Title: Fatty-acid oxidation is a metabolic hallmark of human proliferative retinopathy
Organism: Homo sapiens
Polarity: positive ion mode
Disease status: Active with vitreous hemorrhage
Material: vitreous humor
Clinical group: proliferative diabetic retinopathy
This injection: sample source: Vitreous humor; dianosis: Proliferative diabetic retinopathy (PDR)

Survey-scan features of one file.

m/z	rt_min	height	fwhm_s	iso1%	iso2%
203.139	6.12	3.7e6	5	8	-
198.185	6.12	3.2e6	5	-	-
130.159	6.14	1.4e8	3	8	-
141.959	6.14	3.5e6	2	3	-
203.053	6.17	4.0e6	5	6	1
182.985	6.19	1.4e7	2	5	-
144.982	6.19	9.1e6	3	-	-
138.995	6.19	2.3e6	2	-	-
110.020	6.19	2.2e6	2	-	-
172.956	6.19	1.8e6	2	-	-
124.087	6.19	1.7e6	13	-	-
146.980	6.20	4.4e6	9	-	-
74.096	6.20	2.9e6	4	-	-
326.233	6.22	3.1e6	3	19	2
369.384	6.23	1.8e6	3	24	2
144.982	6.24	1.2e7	8	4	45
141.959	6.26	5.5e6	3	2	-
74.096	6.27	3.6e6	5	-	-
124.087	6.27	1.9e6	5	-	-
198.185	6.31	3.1e6	35	-	-
304.154	6.31	2.3e6	27	-	-
235.180	6.32	1.6e8	4	15	1
182.985	6.32	1.6e7	2	5	8
158.027	6.32	3.4e6	5	-	-
110.020	6.32	2.2e6	2	-	-
138.995	6.32	1.9e6	3	-	-
113.964	6.32	1.6e6	2	-	-
74.096	6.35	4.1e6	7	-	-
141.959	6.37	4.1e6	2	-	-
144.982	6.39	4.6e6	10	-	-
74.096	6.42	4.0e6	2	-	-
182.985	6.43	5.9e6	3	-	-
292.191	6.43	2.1e6	3	15	1
124.087	6.43	2.0e6	9	-	-
74.096	6.44	4.4e6	3	-	-
365.105	6.46	3.2e6	7	13	2
158.027	6.48	2.8e6	2	-	-
101.071	6.50	1.8e6	12	-	-
114.066	6.50	1.9e6	2	-	-
453.343	6.51	7.2e6	4	25	3
124.087	6.51	2.3e6	5	-	-
171.149	6.53	1.9e6	71	-	-
74.096	6.54	5.3e6	5	4	-
114.066	6.55	3.4e8	2	-	-
114.066	6.57	7.5e8	3	4	-
136.048	6.57	7.3e7	3	4	-
289.047	6.57	2.5e6	5	11	44
114.066	6.57	7.6e8	2	0	-
227.125	6.57	2.6e7	3	8	-
249.107	6.57	1.7e7	3	7	-
115.063	6.58	8.1e6	4	4	-
86.071	6.58	2.5e6	4	2	-
114.066	6.60	6.9e8	3	0	-
74.096	6.61	6.1e6	3	-	-
188.071	6.61	4.8e6	4	11	-
205.097	6.61	3.5e6	4	9	-
101.071	6.64	2.1e6	9	-	-
74.096	6.65	6.1e6	2	-	-
146.092	6.65	2.3e6	2	-	-
74.096	6.67	6.3e6	4	-	-
784.586	6.67	1.7e6	4	48	-
146.092	6.68	6.6e6	2	5	-
786.601	6.68	2.8e6	4	52	-
788.616	6.68	2.7e6	4	47	12
101.071	6.68	1.8e6	5	-	-
760.585	6.71	1.7e7	4	46	11
114.066	6.71	8.0e6	2	-	-
74.096	6.71	6.9e6	3	-	-
758.569	6.71	3.7e6	4	44	-
782.567	6.71	3.0e6	5	46	6
158.027	6.73	1.9e6	2	-	-
114.066	6.75	4.7e6	3	-	-
158.027	6.78	2.0e6	3	-	-
734.570	6.78	1.7e6	4	44	10
124.087	6.78	1.6e6	6	-	-
74.096	6.78	9.6e6	3	-	-
120.081	6.78	2.0e6	2	-	-
198.185	6.79	2.8e6	9	-	-
166.086	6.81	1.6e7	2	10	-
74.096	6.81	9.3e6	3	-	-
174.136	6.82	1.8e7	2	11	-
128.131	6.82	6.1e6	2	12	-
120.081	6.83	1.1e7	4	9	-
210.050	6.83	2.7e6	4	8	-
128.131	6.84	8.4e6	3	9	-
173.130	6.84	2.0e6	4	8	4
127.125	6.84	1.9e6	3	-	-
218.100	6.84	3.0e6	4	7	-
74.096	6.85	9.5e6	4	-	-
160.133	6.85	3.4e6	2	-	-
114.066	6.85	2.6e6	4	-	-
214.089	6.86	1.2e7	22	-	-
158.027	6.86	2.2e6	19	-	-
142.123	6.89	3.3e6	4	8	-
182.081	6.90	4.4e6	5	10	1
165.055	6.90	1.6e6	4	10	-
160.133	6.91	1.3e7	4	0	-
74.096	6.91	1.1e7	5	-	-
226.045	6.91	2.3e6	5	9	-
101.071	6.91	1.9e6	2	-	-
